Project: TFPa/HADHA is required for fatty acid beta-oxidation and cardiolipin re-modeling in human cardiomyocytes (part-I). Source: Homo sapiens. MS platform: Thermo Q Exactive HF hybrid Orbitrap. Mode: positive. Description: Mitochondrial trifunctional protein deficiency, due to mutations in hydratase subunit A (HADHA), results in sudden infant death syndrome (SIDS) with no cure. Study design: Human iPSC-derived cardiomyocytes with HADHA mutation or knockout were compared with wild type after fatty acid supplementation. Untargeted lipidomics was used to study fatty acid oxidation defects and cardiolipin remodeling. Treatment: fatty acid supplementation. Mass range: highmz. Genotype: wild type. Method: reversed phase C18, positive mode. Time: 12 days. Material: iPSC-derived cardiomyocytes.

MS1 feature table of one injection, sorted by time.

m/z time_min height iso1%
1810.8913 4.61 3.9e5 63
1406.1435 4.62 1.2e8 92
1459.1205 4.62 2.0e7 88
1481.1033 4.62 2.2e6 90
1417.1326 4.62 1.6e6 177
1512.0975 4.62 1.3e6 84
1433.6015 4.62 7.8e5 51
1405.9379 4.62 7.7e5 99
1425.6173 4.62 6.0e5 101
1768.4185 4.62 4.9e5 228
1776.9007 4.62 4.3e5 116
1757.4198 4.62 3.8e5 220
1428.1236 4.64 2.0e7 97
1428.6251 4.64 4.8e6 58
1447.1217 4.64 1.4e6 101
1779.4087 4.64 1.2e6 178
1457.1023 4.64 6.0e5 88
1590.1327 4.64 4.2e5 86
1453.1315 4.65 9.0e5 111
1612.1139 4.65 3.9e5 93
1536.0852 4.66 4.7e5 84
1488.0757 4.66 4.5e5 -
1409.1066 4.68 1.1e6 92
1431.0887 4.68 6.8e5 87
1434.0513 4.70 1.6e6 82
1514.1163 4.71 1.7e6 75
1488.1027 4.71 1.2e6 86
1462.0864 4.71 1.1e6 80
1512.0991 4.71 1.0e6 91
1496.1084 4.71 7.1e5 90
1446.0545 4.71 4.2e5 86
1412.0713 4.71 1.3e7 83
1543.0826 4.71 5.0e5 92
1587.0449 4.72 5.3e5 85
1565.0568 4.72 4.6e5 96
1435.1254 4.73 7.6e5 97
1482.1118 4.73 6.1e5 92
1750.1240 4.74 4.2e5 82
1674.0934 4.75 3.4e6 77
1673.0893 4.75 1.8e6 -
1696.0757 4.75 1.2e6 89
1649.0892 4.75 7.7e5 95
1438.0844 4.76 4.2e5 86
1724.1072 4.76 1.6e6 88
1746.0897 4.76 6.2e5 91
1723.1032 4.77 6.4e5 -
1641.0884 4.77 6.1e5 98
1818.0838 4.77 5.9e5 112
1726.1160 4.78 7.6e5 46
1796.1005 4.79 3.3e6 110
1774.1215 4.80 2.9e7 105
1791.1457 4.80 4.7e6 105
1750.1175 4.80 1.3e6 104
1649.0850 4.81 2.0e6 98
1652.0943 4.81 6.2e5 -
1669.1245 4.83 3.6e7 100
1619.1076 4.83 5.4e6 102
1691.1032 4.83 2.2e6 111
1651.0932 4.83 1.1e6 -
1563.7548 4.83 4.1e5 -
1564.1323 4.84 4.1e8 98
1514.1148 4.84 1.0e8 92
1487.1519 4.84 8.6e6 95
1464.0983 4.84 6.8e6 82
1563.8902 4.84 2.7e6 91
1544.0838 4.84 2.5e6 70
1565.3751 4.84 2.3e6 57
1505.0771 4.84 2.2e6 -
1564.3721 4.84 2.0e6 119
1565.3210 4.84 1.8e6 45
1695.1363 4.84 1.2e6 84
1437.1290 4.84 1.1e6 84
1565.4430 4.84 8.3e5 110
1570.1435 4.84 8.2e5 -
1550.1098 4.84 7.1e5 142
1591.5959 4.84 6.6e5 53
1594.1522 4.84 6.5e5 -
1514.3407 4.84 6.3e5 -
1574.1486 4.84 6.2e5 154
1635.0852 4.84 5.9e5 121
1514.8906 4.84 5.2e5 -
1523.1064 4.84 4.9e5 -
1494.0669 4.84 4.7e5 -
1639.1074 4.84 4.2e5 -
1504.0738 4.85 1.4e6 -
1575.6226 4.85 1.3e6 119
1967.4051 4.85 4.4e5 51
1966.8967 4.85 4.0e5 -
1586.1102 4.86 3.6e6 115
1550.6125 4.86 5.4e5 186
1530.0889 4.87 2.9e6 118
1536.0954 4.87 1.4e6 110
1977.8841 4.87 4.5e5 -
1561.6131 4.87 3.9e5 95
1587.6183 4.87 3.8e5 78
1595.0989 4.87 2.2e6 -
1590.1455 4.88 3.3e7 102
1562.1124 4.88 2.0e6 93
1645.1250 4.88 1.5e6 133
1481.0752 4.88 1.2e6 66
1612.1263 4.88 1.0e6 91
1480.0719 4.88 7.7e5 -
1625.0794 4.88 5.5e5 58
1540.3600 4.88 5.3e5 -
1551.6128 4.88 4.7e5 -
1667.1046 4.88 3.9e5 79
1554.0866 4.88 3.7e5 -
1540.1302 4.89 6.0e7 94
1490.1153 4.89 2.6e7 93
1616.1627 4.89 1.1e7 101
1621.1239 4.89 3.4e6 69
1556.0993 4.89 9.8e5 143
1463.1526 4.89 8.5e5 -
1512.0962 4.89 7.0e5 -
1522.0932 4.89 6.7e5 -
1675.0920 4.89 4.8e5 100
1507.0947 4.90 3.4e6 75
1589.1321 4.90 1.7e6 -
1564.6216 4.90 5.9e5 -
1574.1122 4.90 5.4e5 -
1567.3890 4.90 4.7e5 -
1567.1489 4.91 8.0e7 51
1647.1379 4.91 1.1e6 48
1566.9101 4.91 4.5e5 -
1596.1175 4.92 4.2e6 102
1570.1051 4.92 3.1e6 129
1931.4116 4.92 9.9e5 68
1552.6319 4.92 8.0e5 114
1931.9015 4.92 7.7e5 57
1943.4044 4.92 5.3e5 53
1915.3873 4.92 4.6e5 -
1921.4194 4.92 4.5e5 102
1473.0725 4.92 3.8e5 -
1516.1327 4.92 3.5e8 92
1516.3630 4.92 2.3e6 92
1515.9032 4.92 2.0e6 98
1516.8383 4.92 7.3e5 55
1563.6192 4.92 5.4e5 -
1516.4283 4.93 7.4e5 86
1905.8937 4.93 4.8e5 187
1943.8960 4.93 4.3e5 89
1501.1129 4.93 3.8e5 -
1538.1120 4.94 8.3e6 104
1527.6184 4.94 2.3e6 59
1506.0905 4.94 2.2e6 -
1528.1232 4.94 2.0e6 36
1475.1512 4.94 2.0e6 88
1255.7885 4.94 1.9e6 75
1538.6161 4.94 1.7e6 79
1543.5905 4.94 6.7e5 73
1895.9114 4.94 5.4e5 46
1566.5938 4.94 5.3e5 69
1535.5981 4.94 4.7e5 -
1546.0978 4.95 3.8e6 98
1554.1111 4.95 5.0e5 123
1551.6162 4.96 7.2e5 -
1448.1030 4.96 6.3e5 -
1577.0883 4.96 4.4e5 109
1542.1466 4.97 6.0e7 94
1498.0851 4.97 6.1e6 90
1564.1297 4.97 3.4e6 90
1532.1047 4.97 6.1e5 111
1542.3743 4.97 5.8e5 -
1277.7696 4.97 5.0e5 91
1521.0631 4.98 7.7e5 98
1623.1396 4.98 5.0e5 54
1568.1631 4.99 7.7e7 97
1524.1003 4.99 1.6e7 89
1618.1815 4.99 3.3e6 107
1480.0361 4.99 2.9e6 96
1528.0443 4.99 1.4e6 91
1569.2710 4.99 7.6e5 -
1568.3916 4.99 6.9e5 99
1474.1191 4.99 6.2e5 -
1502.0158 4.99 5.6e5 93
1590.6487 4.99 5.0e5 61
1478.1208 4.99 5.0e5 84
1595.0864 4.99 3.7e5 -
1590.1445 5.00 3.9e6 107
1546.0697 5.00 2.6e6 -
1559.1293 5.00 1.1e6 83
1582.1119 5.00 7.7e5 68
1504.1309 5.01 2.5e6 87
1568.6069 5.01 5.7e5 81
1629.0975 5.01 5.6e5 83
1673.1590 5.02 5.3e5 93
1506.0512 5.03 1.4e6 91
1677.0988 5.04 6.3e5 98
1655.1127 5.05 1.8e6 100
1536.0871 5.05 4.1e5 -
1524.1347 5.06 6.4e6 99
1554.0551 5.06 2.4e6 110
1549.1376 5.06 8.5e5 -
1482.0652 5.07 3.8e6 91
1574.1333 5.07 2.5e6 63
1946.8713 5.07 4.5e5 80
1504.0377 5.07 4.5e5 118
1935.3763 5.07 3.7e5 76
1550.1488 5.08 4.5e7 96
1572.1021 5.08 2.4e6 109
1594.1792 5.08 2.1e6 90
1530.1517 5.08 9.3e5 109
1550.3751 5.08 4.2e5 96
1532.1439 5.09 2.6e7 -
1500.1026 5.09 3.1e6 91
1571.1739 5.09 2.9e6 -
1512.1392 5.09 1.4e6 96
1590.1475 5.09 8.6e5 104
1506.0733 5.09 5.3e5 55
1572.6206 5.09 5.2e5 64
1563.6062 5.09 5.0e5 95
1515.0842 5.10 1.1e6 -
1522.0830 5.10 5.6e5 92
1516.1070 5.10 5.2e5 -
1576.1686 5.11 1.1e7 98
1558.1610 5.11 8.9e6 99
1580.0992 5.11 2.5e6 107
1598.1371 5.11 2.3e6 101
1602.0778 5.11 6.5e5 108
1540.1057 5.11 4.8e5 103
1508.1061 5.12 1.3e6 101
1530.0592 5.12 1.2e6 97
1209.7826 5.12 1.1e6 61
1652.1094 5.12 1.1e6 74
1235.7987 5.12 6.0e5 63
1620.1045 5.12 5.9e5 86
1562.0672 5.12 5.4e5 -
1628.1106 5.12 2.6e6 99
1584.1732 5.15 7.3e6 101
1602.1851 5.15 4.5e6 101
1556.0897 5.15 3.4e6 101
1484.0658 5.15 1.8e6 98
1606.1368 5.15 1.4e6 -
1608.1508 5.15 7.6e5 36
1624.1608 5.15 6.0e5 100
1548.1005 5.15 3.7e5 92
1620.2017 5.16 6.1e5 99
1566.1249 5.16 3.9e5 -
1560.1733 5.17 1.2e7 96
1553.1715 5.17 5.0e6 47
1579.1872 5.17 4.8e6 48
1527.1547 5.17 1.8e6 51
1582.1451 5.17 1.3e6 99
1532.1097 5.17 1.1e6 91
1510.1557 5.18 7.3e6 94
1536.1735 5.19 1.4e7 89
1484.1379 5.19 9.5e5 104
1562.1847 5.21 7.7e6 94
1261.8148 5.21 8.9e5 74
1588.2028 5.22 6.1e6 96
1499.1903 5.22 4.1e6 97
1473.1727 5.22 1.1e6 92
1523.1912 5.22 8.7e5 85
1548.1935 5.22 5.9e5 -
1503.1882 5.22 4.5e5 76
1485.1884 5.22 4.1e5 -
1525.2047 5.23 7.2e6 90
1462.2045 5.24 4.4e6 91
1477.1048 5.24 1.8e6 99
1455.1259 5.25 1.9e7 96
1518.1353 5.25 1.0e7 96
1541.1991 5.25 8.3e6 92
1604.1986 5.25 7.1e6 99
1620.1932 5.25 4.9e6 107
1492.1104 5.25 2.7e6 100
1470.0276 5.25 1.9e6 100
1515.1850 5.25 1.9e6 80
1613.0984 5.25 1.7e6 85
1466.0626 5.25 1.3e6 97
1475.1831 5.25 8.9e5 84
1538.0799 5.25 8.4e5 115
1556.0955 5.25 8.1e5 106
1490.0659 5.25 6.9e5 90
1639.1156 5.25 6.7e5 100
1581.1989 5.25 6.1e5 72
1563.0794 5.25 6.0e5 -
1496.1132 5.25 6.0e5 -
1516.0908 5.25 5.8e5 120
1594.1782 5.26 2.3e6 109
1448.0486 5.27 6.1e7 89
1534.1207 5.27 2.0e7 92
1508.1049 5.27 4.6e6 95
1555.1853 5.27 1.7e6 47
1448.2608 5.27 4.5e5 -
1458.0900 5.28 5.3e7 91
1544.1616 5.28 2.4e7 97
1465.1678 5.28 7.1e6 87
1564.0932 5.28 6.8e6 101
1480.0660 5.28 1.5e6 86
1502.1540 5.28 1.4e6 -
1496.0438 5.28 6.9e5 65
1478.1556 5.30 4.4e6 90
1474.0621 5.31 2.0e7 95
1560.1360 5.31 3.2e6 101
1680.1414 5.31 9.6e5 90
1526.1503 5.31 8.4e5 -
1468.1324 5.32 2.0e8 88
1574.1348 5.32 5.1e6 100
1490.1139 5.32 1.4e6 65
1599.1352 5.32 6.0e5 -
1542.0968 5.32 4.0e5 91
1484.1047 5.32 8.6e7 94
1590.1091 5.32 9.4e6 102
1504.1624 5.32 3.4e6 78
1506.0806 5.32 2.7e6 92
1503.1562 5.32 2.0e6 -
1468.3457 5.32 1.7e6 92
1484.3195 5.32 7.8e5 -
1468.4100 5.32 7.4e5 -
1870.3612 5.32 4.8e5 127
1904.8871 5.32 4.4e5 49
1500.0779 5.33 3.3e7 95
1586.1526 5.33 1.5e6 108
1615.1116 5.33 9.9e5 117
1524.0648 5.33 4.6e5 -
1526.0870 5.34 1.1e6 127
1494.1478 5.35 1.4e8 91
1528.1669 5.35 4.4e6 105
1532.0929 5.35 2.3e6 111
1516.1341 5.35 1.6e6 61
1434.0881 5.35 1.2e6 78
1553.1634 5.35 5.8e5 -
1510.1217 5.36 7.7e7 96
1596.1940 5.36 4.1e6 117
1451.0658 5.36 1.7e6 46
1625.1558 5.36 7.9e5 95
1540.1670 5.37 6.3e5 -
1460.1048 5.37 9.6e6 95
1600.1499 5.37 7.6e6 98
1542.1438 5.37 6.0e6 85
1519.8680 5.37 1.7e6 99
1547.6281 5.37 8.6e5 68
1913.4419 5.37 8.4e5 -
1542.6388 5.37 6.0e5 35
1919.4283 5.37 5.5e5 133
1910.4149 5.37 5.0e5 175
1921.9191 5.37 3.9e5 149
1520.1643 5.38 7.9e8 92
1520.3963 5.38 4.8e6 79
1519.9328 5.38 4.7e6 96
1531.6518 5.38 1.5e6 76
1596.3047 5.38 8.2e5 -
1451.2088 5.38 7.8e5 -
1899.9473 5.38 7.4e5 164
1520.7364 5.38 6.0e5 -
1555.1880 5.39 2.4e6 -
1595.2264 5.39 9.1e5 -
1506.1430 5.39 7.0e5 -
1520.5933 5.39 6.6e5 -
1915.4358 5.40 7.8e5 126
1550.1337 5.41 2.9e7 97
1929.9195 5.41 7.0e5 272
1916.9465 5.41 4.8e5 -
1932.9277 5.41 3.7e5 -
1630.1198 5.43 6.3e5 95
1570.1778 5.43 1.3e8 102
1580.1036 5.43 6.4e6 105
1528.1307 5.43 6.3e6 86
1592.1627 5.43 1.3e6 98
1540.0868 5.43 1.3e6 -
1954.9257 5.43 4.9e5 147
1935.9237 5.43 4.4e5 104
1947.9063 5.43 4.0e5 100
1943.9246 5.43 3.9e5 101
1546.1784 5.44 7.2e7 96
1561.1394 5.44 5.2e6 102
1541.0981 5.44 5.2e6 97
1602.1589 5.44 4.1e6 47
1545.1660 5.44 2.2e6 -
1558.0965 5.44 2.1e6 110
1502.1018 5.44 1.5e6 80
1516.0903 5.44 1.1e6 101
1533.0997 5.44 1.1e6 128
1519.0915 5.44 9.5e5 -
1566.1081 5.44 5.2e5 136
1501.0835 5.44 4.7e5 -
1650.1586 5.44 4.0e5 137
1958.9223 5.44 3.8e5 86
1596.1939 5.45 6.0e7 100
1620.1933 5.45 3.0e7 105
1537.1410 5.45 6.6e6 84
1576.1458 5.45 5.5e6 97
1536.1348 5.45 3.9e6 -
1560.1286 5.45 2.9e6 -
1557.1849 5.45 9.6e5 43
1626.1569 5.45 9.4e5 85
1587.1532 5.45 8.0e5 72
1281.8414 5.45 4.9e5 94
1607.1215 5.45 4.3e5 -
1646.2090 5.46 2.0e6 114
1597.3070 5.46 9.3e5 -
1618.1734 5.46 8.7e5 94
1597.4359 5.46 5.6e5 -
1604.1788 5.50 1.3e6 79
1584.1103 5.50 1.2e6 112
1519.2094 5.50 8.8e5 -
1346.0947 5.50 7.4e5 91
1524.1366 5.50 7.3e5 104
1589.1428 5.50 5.1e5 -
1493.1979 5.50 3.9e5 -
